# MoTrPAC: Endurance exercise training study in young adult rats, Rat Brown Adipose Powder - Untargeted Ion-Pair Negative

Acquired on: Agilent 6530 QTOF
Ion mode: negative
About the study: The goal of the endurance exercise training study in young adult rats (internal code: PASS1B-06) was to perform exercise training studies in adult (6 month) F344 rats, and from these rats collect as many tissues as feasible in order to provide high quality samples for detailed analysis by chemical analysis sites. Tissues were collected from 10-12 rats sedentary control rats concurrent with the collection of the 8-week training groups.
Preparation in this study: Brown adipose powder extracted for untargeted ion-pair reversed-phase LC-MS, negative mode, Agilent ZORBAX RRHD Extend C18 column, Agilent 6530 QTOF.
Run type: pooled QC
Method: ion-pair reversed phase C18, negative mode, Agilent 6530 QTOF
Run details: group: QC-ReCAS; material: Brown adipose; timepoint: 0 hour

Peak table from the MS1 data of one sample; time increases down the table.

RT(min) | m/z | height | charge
16.20 | 413.268 | 6.5e3 | 1
16.20 | 381.174 | 6.1e3 | 1
16.20 | 749.492 | 5.5e3 | 1
16.20 | 416.242 | 5.2e3 | 1
16.20 | 533.207 | 4.8e3 | 1
16.20 | 717.506 | 4.4e3 | -
16.20 | 939.739 | 4.1e3 | 1
16.20 | 646.426 | 3.4e3 | -
16.20 | 536.181 | 3.3e3 | -
16.20 | 424.191 | 2.8e3 | -
16.20 | 682.421 | 2.7e3 | 1
16.20 | 754.671 | 2.3e3 | 1
16.20 | 837.446 | 2.1e3 | -
16.20 | 834.476 | 2.0e3 | -
16.22 | 530.233 | 4.2e3 | 1
16.22 | 755.443 | 2.7e3 | 1
16.22 | 535.411 | 2.3e3 | -
16.22 | 618.185 | 2.2e3 | -
16.22 | 949.881 | 2.2e3 | 1
16.22 | 974.704 | 2.1e3 | 1
16.22 | 679.444 | 1.8e3 | -
16.25 | 611.545 | 4.6e3 | -
16.25 | 949.535 | 4.1e3 | 1
16.25 | 62.989 | 2.1e3 | -
16.25 | 818.627 | 1.9e3 | -
16.27 | 771.482 | 1.9e3 | 1
16.28 | 974.180 | 3.6e3 | 1
16.30 | 634.270 | 6.0e3 | 1
16.30 | 804.225 | 5.9e3 | 1
16.30 | 719.247 | 5.0e3 | 1
16.30 | 889.202 | 3.6e3 | 1
16.30 | 578.350 | 3.4e3 | -
16.30 | 1059.157 | 2.3e3 | -
16.30 | 1144.133 | 2.2e3 | -
16.32 | 762.579 | 1.9e3 | -
16.33 | 651.079 | 2.7e3 | -
16.33 | 132.924 | 2.3e3 | -
16.33 | 551.505 | 2.0e3 | -
16.35 | 354.227 | 6.0e3 | -
16.35 | 351.252 | 4.7e3 | -
16.35 | 846.521 | 2.7e3 | -
16.35 | 951.555 | 2.4e3 | 1
16.35 | 810.495 | 2.2e3 | -
16.37 | 569.357 | 3.5e3 | -
16.38 | 786.493 | 3.6e3 | 1
16.38 | 492.320 | 3.3e3 | -
16.38 | 828.506 | 2.3e3 | -
16.38 | 770.495 | 1.9e3 | -
16.40 | 623.351 | 3.1e3 | 1
16.40 | 391.291 | 3.0e3 | -
16.40 | 444.316 | 2.7e3 | -
16.42 | 604.367 | 3.9e3 | -
16.42 | 889.525 | 3.5e3 | 1
16.42 | 868.064 | 3.2e3 | -
16.42 | 481.124 | 3.0e3 | -
16.42 | 935.548 | 2.1e3 | -
16.43 | 596.393 | 4.9e3 | 1
16.43 | 443.249 | 3.4e3 | -
16.43 | 489.176 | 2.6e3 | -
16.43 | 854.300 | 2.3e3 | 1
16.43 | 506.244 | 1.8e3 | -
16.45 | 467.288 | 4.4e3 | 1
16.45 | 637.520 | 3.3e3 | -
16.45 | 615.535 | 2.9e3 | -
16.45 | 386.328 | 2.9e3 | -
16.45 | 684.346 | 2.6e3 | 1
16.45 | 474.247 | 2.4e3 | -
16.45 | 407.266 | 1.8e3 | -
16.45 | 784.479 | 1.8e3 | -
16.45 | 491.172 | 1.8e3 | -
16.47 | 357.280 | 5.2e3 | 1
16.47 | 864.563 | 4.3e3 | -
16.47 | 913.582 | 2.7e3 | 1
16.48 | 952.517 | 2.3e3 | 1
16.50 | 931.521 | 4.4e3 | -
16.50 | 852.540 | 2.9e3 | -
16.52 | 417.322 | 2.2e3 | -
16.53 | 436.229 | 2.7e3 | -
16.53 | 539.504 | 2.1e3 | -
16.53 | 466.330 | 1.8e3 | -
16.55 | 451.159 | 2.2e3 | -
16.55 | 788.507 | 2.1e3 | -
16.57 | 865.574 | 2.5e3 | -
16.57 | 936.516 | 1.9e3 | -
16.60 | 893.549 | 3.5e3 | 1
16.60 | 748.486 | 3.3e3 | 1
16.60 | 716.458 | 2.4e3 | 1
16.61 | 571.372 | 4.9e3 | 1
16.61 | 1122.996 | 3.1e3 | -
16.61 | 568.395 | 2.3e3 | -
16.63 | 459.330 | 3.5e3 | 1
16.63 | 953.040 | 3.4e3 | -
16.63 | 890.575 | 2.0e3 | -
16.63 | 887.571 | 1.8e3 | -
16.65 | 907.531 | 4.7e3 | 1
16.65 | 572.312 | 4.1e3 | 1
16.65 | 377.267 | 3.3e3 | 1
16.65 | 856.500 | 3.2e3 | 1
16.65 | 380.242 | 3.1e3 | -
16.65 | 877.553 | 2.3e3 | -
16.65 | 834.517 | 2.1e3 | -
16.66 | 858.517 | 2.3e3 | -
16.68 | 407.296 | 3.4e3 | -
16.68 | 835.516 | 3.3e3 | -
16.68 | 768.485 | 3.2e3 | 1
16.70 | 297.278 | 2.2e3 | -
16.71 | 818.521 | 3.0e3 | -
16.71 | 891.537 | 2.6e3 | 1
16.73 | 877.541 | 2.7e3 | 1
16.75 | 886.572 | 2.5e3 | -
16.75 | 793.533 | 1.8e3 | -
16.76 | 231.944 | 5.8e3 | -
16.76 | 544.280 | 5.3e3 | 1
16.76 | 858.527 | 2.1e3 | -
16.76 | 906.482 | 2.1e3 | -
16.76 | 415.323 | 2.0e3 | -
16.80 | 933.535 | 5.2e3 | -
16.80 | 346.296 | 2.0e3 | -
16.80 | 936.540 | 1.9e3 | -
16.80 | 415.328 | 1.9e3 | -
16.81 | 333.280 | 6.3e3 | 1
16.83 | 614.356 | 7.4e3 | 1
16.83 | 551.359 | 4.9e3 | 1
16.83 | 822.507 | 2.1e3 | -
16.85 | 368.242 | 4.1e3 | -
16.86 | 365.268 | 3.7e3 | -
16.88 | 737.528 | 5.3e3 | -
16.88 | 733.551 | 4.9e3 | -
16.88 | 369.301 | 2.2e3 | -
16.90 | 821.503 | 3.9e3 | -
16.90 | 830.521 | 3.4e3 | 1
16.90 | 834.505 | 1.9e3 | -
16.90 | 508.327 | 1.8e3 | -
16.91 | 613.384 | 5.5e3 | -
16.91 | 610.409 | 2.7e3 | -
16.91 | 944.584 | 1.9e3 | -
16.91 | 858.509 | 1.8e3 | -
16.93 | 850.538 | 7.4e3 | -
16.93 | 484.277 | 4.6e3 | 1
16.93 | 390.312 | 2.5e3 | -
16.95 | 936.557 | 2.8e3 | -
16.95 | 876.542 | 2.5e3 | -
16.95 | 955.648 | 2.3e3 | -
16.96 | 935.538 | 4.7e3 | -
16.96 | 877.530 | 2.8e3 | 1
16.96 | 932.581 | 2.8e3 | -
16.96 | 860.596 | 2.1e3 | -
16.96 | 832.532 | 1.9e3 | -
16.98 | 738.530 | 2.0e3 | -
17.00 | 836.533 | 2.1e3 | 1
17.01 | 889.520 | 3.0e3 | 1
17.03 | 463.290 | 7.6e3 | 1
17.03 | 359.295 | 3.7e3 | -
17.03 | 1012.865 | 3.4e3 | 1
17.03 | 462.201 | 2.6e3 | -
17.05 | 983.817 | 4.6e3 | 1
17.05 | 1029.874 | 4.5e3 | 1
17.05 | 895.772 | 3.6e3 | 1
17.05 | 1011.862 | 3.3e3 | -
17.05 | 532.248 | 2.6e3 | -
17.05 | 756.493 | 2.5e3 | 1
17.05 | 749.549 | 2.3e3 | -
17.06 | 453.220 | 6.5e3 | 1
17.06 | 613.560 | 5.6e3 | 1
17.06 | 674.496 | 4.9e3 | 1
17.06 | 529.274 | 2.1e3 | -
17.08 | 931.525 | 5.0e3 | -
17.08 | 535.224 | 2.3e3 | -
17.10 | 311.294 | 4.0e3 | -
17.10 | 495.299 | 1.9e3 | -
17.11 | 626.548 | 3.0e3 | 1
17.11 | 778.578 | 1.9e3 | 1
17.13 | 593.551 | 4.7e3 | 1
17.13 | 572.313 | 3.7e3 | 1
17.13 | 616.536 | 2.3e3 | -
17.13 | 810.497 | 2.0e3 | 1
17.13 | 496.309 | 1.9e3 | -
17.13 | 897.631 | 1.8e3 | -
17.15 | 816.508 | 3.7e3 | -
17.15 | 873.566 | 1.9e3 | -
17.16 | 641.549 | 4.1e3 | -
17.16 | 476.260 | 3.9e3 | -
17.16 | 619.568 | 3.6e3 | 1
17.16 | 1189.442 | 3.4e3 | -
17.16 | 491.192 | 2.5e3 | -
17.16 | 832.563 | 2.0e3 | 1
17.18 | 473.286 | 2.1e3 | -
17.18 | 479.235 | 1.9e3 | -
17.20 | 383.317 | 2.1e3 | -
17.20 | 915.528 | 1.8e3 | -
17.21 | 712.457 | 2.0e3 | -
17.23 | 944.523 | 4.3e3 | -
17.23 | 904.536 | 2.3e3 | -
17.23 | 878.551 | 2.0e3 | -
17.25 | 795.553 | 2.7e3 | -
17.25 | 796.535 | 2.2e3 | -
17.26 | 856.501 | 3.7e3 | -
17.28 | 446.332 | 4.2e3 | 1
17.28 | 463.288 | 3.6e3 | 1
17.28 | 817.514 | 2.3e3 | -
17.30 | 768.493 | 3.0e3 | -
17.30 | 794.582 | 2.7e3 | -
17.31 | 714.502 | 3.7e3 | -
17.31 | 903.571 | 2.2e3 | -
17.31 | 495.302 | 1.8e3 | -
17.35 | 917.550 | 4.4e3 | 1
17.35 | 472.346 | 2.7e3 | 1
17.36 | 702.595 | 3.0e3 | -
17.36 | 833.543 | 1.8e3 | -
17.40 | 896.572 | 4.9e3 | -
17.41 | 803.614 | 3.1e3 | -
17.43 | 911.581 | 2.4e3 | -
17.45 | 945.565 | 2.7e3 | -
17.48 | 959.630 | 3.1e3 | -
